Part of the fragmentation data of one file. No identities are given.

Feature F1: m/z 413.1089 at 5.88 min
mz,intensity
61.9885,2
91.0744,3
147.0240,100
147.0422,100
148.0477,11
191.0287,20
192.0375,2
233.0459,2
251.0569,7
260.9706,3
353.0874,1
371.0955,4
379.1617,3
380.1623,1
413.1081,75
